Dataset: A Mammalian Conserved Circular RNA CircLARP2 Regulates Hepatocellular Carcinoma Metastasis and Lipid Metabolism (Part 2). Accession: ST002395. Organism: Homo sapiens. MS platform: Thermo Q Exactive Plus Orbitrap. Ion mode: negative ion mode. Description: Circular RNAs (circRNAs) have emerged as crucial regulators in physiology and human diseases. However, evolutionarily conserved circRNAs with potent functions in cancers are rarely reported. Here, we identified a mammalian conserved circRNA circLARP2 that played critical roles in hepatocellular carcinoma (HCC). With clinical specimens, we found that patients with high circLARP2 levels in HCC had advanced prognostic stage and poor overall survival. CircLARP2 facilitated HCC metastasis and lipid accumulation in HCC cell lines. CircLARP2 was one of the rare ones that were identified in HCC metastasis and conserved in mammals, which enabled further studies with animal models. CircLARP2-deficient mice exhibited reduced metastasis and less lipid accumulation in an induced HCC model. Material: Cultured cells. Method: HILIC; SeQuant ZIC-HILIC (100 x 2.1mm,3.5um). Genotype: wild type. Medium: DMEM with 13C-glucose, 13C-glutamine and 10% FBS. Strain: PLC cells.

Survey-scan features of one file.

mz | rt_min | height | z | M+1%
618.168 | 0.71 | 1.8e5 | - | -
181.838 | 0.72 | 2.6e5 | - | -
344.673 | 0.72 | 1.8e5 | - | -
187.873 | 0.72 | 3.0e5 | - | -
145.931 | 0.73 | 2.6e5 | - | -
215.868 | 0.73 | 1.0e6 | - | -
217.865 | 0.73 | 6.7e5 | - | -
323.078 | 0.73 | 4.3e5 | - | -
189.871 | 0.73 | 2.0e5 | - | -
318.061 | 0.73 | 1.9e5 | - | -
282.084 | 0.73 | 9.0e5 | 1 | 21
288.104 | 0.73 | 7.5e5 | 1 | 25
271.087 | 0.73 | 4.9e5 | - | -
285.094 | 0.73 | 2.9e5 | - | -
218.817 | 0.73 | 2.7e5 | - | -
286.098 | 0.73 | 1.7e5 | - | -
267.073 | 0.74 | 1.0e6 | 1 | 28
270.084 | 0.74 | 4.3e5 | - | -
269.080 | 0.74 | 3.7e5 | - | -
308.067 | 0.74 | 3.2e5 | 1 | 26
220.814 | 0.74 | 2.4e5 | - | -
131.045 | 0.74 | 7.0e5 | - | -
180.066 | 0.74 | 5.1e5 | - | -
195.080 | 0.74 | 3.9e5 | - | -
152.046 | 0.74 | 2.4e5 | - | -
295.890 | 0.74 | 2.1e5 | - | -
293.894 | 0.74 | 1.8e5 | - | -
325.997 | 0.74 | 1.8e5 | - | -
191.011 | 0.74 | 1.7e5 | - | -
193.073 | 0.75 | 2.7e5 | 1 | 22
288.085 | 0.75 | 5.2e5 | - | -
216.899 | 0.75 | 5.1e5 | - | -
213.889 | 0.75 | 4.0e5 | 1 | 14
129.867 | 0.75 | 3.9e5 | - | -
218.896 | 0.75 | 3.3e5 | - | -
135.902 | 0.75 | 3.2e5 | - | -
259.816 | 0.75 | 3.0e5 | - | -
181.930 | 0.75 | 2.8e5 | - | -
123.878 | 0.75 | 2.5e5 | - | -
178.920 | 0.75 | 2.5e5 | 1 | 18
443.678 | 0.75 | 2.4e5 | - | -
289.089 | 0.75 | 2.1e5 | 1 | 25
255.822 | 0.76 | 9.3e5 | - | -
416.608 | 0.76 | 2.3e5 | - | -
257.819 | 0.77 | 9.5e5 | - | -
457.158 | 0.77 | 2.9e5 | 1 | 18
418.605 | 0.77 | 2.8e5 | - | -
245.897 | 0.77 | 2.6e5 | - | -
281.874 | 0.77 | 2.1e5 | - | -
283.871 | 0.77 | 2.0e5 | - | -
247.894 | 0.77 | 1.7e5 | - | -
210.928 | 0.78 | 3.2e5 | - | -
119.026 | 0.78 | 4.2e5 | - | -
117.019 | 0.78 | 4.1e5 | - | -
120.029 | 0.78 | 3.3e5 | - | -
333.838 | 0.79 | 3.2e5 | 1 | 15
276.825 | 0.79 | 1.8e5 | - | -
120.066 | 0.80 | 4.6e5 | - | -
123.009 | 0.80 | 1.7e5 | - | -
240.855 | 0.80 | 9.0e5 | - | -
384.935 | 0.80 | 4.0e5 | - | -
283.856 | 0.80 | 3.7e5 | - | -
318.871 | 0.80 | 3.0e5 | - | -
452.849 | 0.80 | 2.4e5 | - | -
257.858 | 0.80 | 2.4e5 | - | -
530.865 | 0.80 | 2.2e5 | - | -
127.015 | 0.80 | 5.8e5 | - | -
353.840 | 0.81 | 1.1e6 | 1 | 5
394.890 | 0.81 | 9.1e5 | 1 | 8
316.874 | 0.81 | 8.7e5 | - | -
152.978 | 0.81 | 3.9e5 | - | -
255.861 | 0.81 | 3.6e5 | - | -
382.940 | 0.81 | 3.3e5 | - | -
258.916 | 0.81 | 3.2e5 | - | -
226.978 | 0.81 | 2.2e5 | - | -
154.974 | 0.81 | 2.0e5 | - | -
242.852 | 0.81 | 1.8e5 | - | -
271.832 | 0.81 | 4.1e5 | - | -
138.907 | 0.81 | 3.8e5 | - | -
182.896 | 0.82 | 3.8e5 | - | -
144.066 | 0.82 | 3.4e5 | 1 | 8
285.853 | 0.82 | 2.4e5 | - | -
136.910 | 0.83 | 1.2e6 | - | -
197.902 | 0.83 | 2.8e5 | - | -
276.017 | 0.85 | 9.2e5 | 1 | 9
265.989 | 0.85 | 3.3e5 | - | -
249.110 | 0.86 | 3.6e5 | - | -
295.115 | 0.86 | 1.7e5 | - | -
180.899 | 0.87 | 1.1e6 | - | -
172.868 | 0.87 | 4.6e5 | - | -
196.028 | 0.88 | 7.9e5 | 1 | 6
132.868 | 0.89 | 4.2e5 | - | -
121.029 | 0.89 | 3.0e5 | - | -
132.868 | 0.91 | 4.3e5 | - | -
225.897 | 0.92 | 4.6e5 | - | -
170.871 | 0.94 | 7.3e5 | - | -
316.801 | 0.94 | 1.8e5 | - | -
227.894 | 0.94 | 1.7e5 | - | -
235.944 | 0.98 | 1.8e5 | - | -
128.878 | 1.01 | 8.2e5 | - | -
